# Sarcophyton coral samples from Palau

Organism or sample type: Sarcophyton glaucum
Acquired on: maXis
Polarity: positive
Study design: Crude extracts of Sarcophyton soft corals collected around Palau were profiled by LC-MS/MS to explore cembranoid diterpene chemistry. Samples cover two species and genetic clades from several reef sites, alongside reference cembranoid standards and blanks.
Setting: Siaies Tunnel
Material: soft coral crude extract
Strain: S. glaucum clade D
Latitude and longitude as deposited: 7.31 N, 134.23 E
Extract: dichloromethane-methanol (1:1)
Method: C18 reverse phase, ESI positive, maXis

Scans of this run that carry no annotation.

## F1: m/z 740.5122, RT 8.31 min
STRONG at m/z 555.4953 / 184.0514.
MEDIUM at m/z 556.4995.
WEAK at m/z 738.5706 / 720.5665 / 681.4783 / 557.5007 / 491.2625 / 428.3618 / 425.2978 / 423.3790 / 381.3246 / 316.1978 / 313.2632 / 185.0548 / 85.0660.

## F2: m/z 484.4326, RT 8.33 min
STRONG at m/z 484.4303 / 84.9933.
MEDIUM at m/z 425.3564 / 144.0739.
WEAK at m/z 482.3581 / 481.5510 / 426.3614 / 349.2855 / 323.3198 / 305.3112 / 252.1310 / 189.0910 / 184.8675 / 184.0531 / 171.0936 / 107.0547 / 85.9964.

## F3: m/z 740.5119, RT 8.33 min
STRONG at m/z 184.0513.
MEDIUM at m/z 556.4994 / 555.4979 / 491.2581 / 185.0545.
WEAK at m/z 738.5419 / 681.4819 / 613.5534 / 557.4950 / 492.2664 / 313.2677 / 124.9706.

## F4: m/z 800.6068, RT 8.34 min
STRONG at m/z 800.6058 / 184.0508.
MEDIUM at m/z 798.5779 / 132.0740 / 104.0752.
WEAK at m/z 797.6373 / 797.5296 / 743.5257 / 741.4492 / 738.4958 / 661.4323 / 544.3723 / 472.3582 / 466.3238 / 405.2911 / 377.2944 / 361.2655 / 355.1795 / 307.2112 / 296.1597 / 196.1504 / 185.0556 / 178.0880 / 157.0769 / 148.0840 / 146.9553 / 133.0753 / 124.9715 / 105.0789 / 86.0613 / 80.9963 / 71.0472.

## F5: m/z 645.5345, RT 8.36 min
STRONG at m/z 522.5217 / 521.5094 / 520.5058 / 503.4993 / 502.4961 / 280.2506 / 264.2529.
MEDIUM at m/z 643.4290 / 642.4221 / 627.5195 / 523.5279 / 519.4951 / 518.4908 / 501.4858 / 500.4780 / 388.1968 / 281.2549 / 265.2571 / 262.2386 / 135.0895 / 121.0720.
WEAK at m/z 642.5490 / 642.5095 / 504.5060 / 390.1958 / 389.2010 / 343.2110 / 341.2010 / 327.2168 / 325.2048 / 282.2660 / 263.2419 / 256.2467 / 216.1185 / 126.0028 / 95.0527.

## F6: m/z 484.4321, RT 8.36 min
STRONG at m/z 484.4304 / 84.9934.
MEDIUM at m/z 425.3589 / 144.0746.
WEAK at m/z 482.3648 / 426.3568 / 331.2667 / 323.3128 / 198.1180 / 184.8662 / 155.1556 / 139.0854.

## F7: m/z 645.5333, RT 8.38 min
STRONG at m/z 522.5217 / 521.5090 / 520.5063 / 518.4899 / 503.4983 / 502.4940 / 500.4793 / 280.2500 / 264.2533.
MEDIUM at m/z 643.4323 / 642.4189 / 523.5245 / 519.4917 / 504.4998 / 501.4814 / 390.1966 / 388.1945 / 357.1946 / 325.2011 / 281.2517 / 265.2555 / 262.2366.
WEAK at m/z 642.5381 / 627.5195 / 389.2007 / 343.2133 / 342.2013 / 339.1820 / 256.2481 / 247.2256 / 135.0881 / 126.0022 / 121.0690 / 109.0714 / 97.0695 / 95.0534.

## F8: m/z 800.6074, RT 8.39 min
STRONG at m/z 800.6075 / 184.0510.
MEDIUM at m/z 132.0735 / 104.0751.
WEAK at m/z 798.6384 / 798.5636 / 797.6326 / 797.5198 / 741.4427 / 191.9801 / 185.0529 / 178.0830 / 127.1181 / 124.9720.

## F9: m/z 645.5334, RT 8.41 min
STRONG at m/z 643.4335 / 522.5217 / 521.5101 / 520.5045 / 518.4910 / 503.4969 / 502.4951 / 500.4791 / 280.2494 / 264.2540.
MEDIUM at m/z 642.4199 / 627.5223 / 523.5266 / 519.4958 / 501.4840 / 390.1982 / 388.1965 / 357.1920 / 281.2535 / 265.2581 / 263.2438 / 262.2368 / 256.2468 / 121.0717.
WEAK at m/z 642.5437 / 524.5288 / 504.4991 / 358.1863 / 343.2224 / 341.1971 / 326.2052 / 325.2008 / 126.0025 / 119.0554 / 97.0679 / 93.0349.

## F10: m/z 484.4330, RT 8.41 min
STRONG at m/z 484.4296 / 84.9930.
MEDIUM at m/z 441.2721 / 425.3581 / 208.1844 / 144.0735.
WEAK at m/z 481.3528 / 426.3600 / 341.3315 / 241.1411 / 184.0515 / 167.0806 / 166.9648 / 85.9984.

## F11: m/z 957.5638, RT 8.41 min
STRONG at m/z 957.5611.
MEDIUM at m/z 655.3265.
WEAK at m/z 955.5615 / 954.7376 / 954.5374 / 941.6451 / 940.5630 / 939.6208 / 939.5635 / 938.6117 / 922.5546 / 795.5141 / 763.5214 / 731.5060 / 706.3517 / 705.3602 / 656.3331 / 645.4451 / 645.2231 / 578.3590 / 560.3524 / 515.2572 / 490.9650 / 390.0158 / 372.0200 / 357.1949 / 339.1784 / 337.1536 / 325.2007 / 265.1403 / 207.9772 / 184.0517 / 149.1065 / 145.0738 / 132.0739 / 104.0775.

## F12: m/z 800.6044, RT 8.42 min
STRONG at m/z 800.6085 / 184.0512.
MEDIUM at m/z 132.0740 / 104.0758.
WEAK at m/z 798.6414 / 798.5673 / 798.4562 / 797.6274 / 797.5080 / 782.5421 / 739.5536 / 738.5636 / 518.5060 / 463.2491 / 454.3260 / 453.3382 / 392.2894 / 367.3088 / 357.1928 / 325.2038 / 320.8600 / 309.2221 / 186.0482 / 185.0539 / 178.0861 / 110.0641 / 105.0770 / 95.0534 / 86.0633.
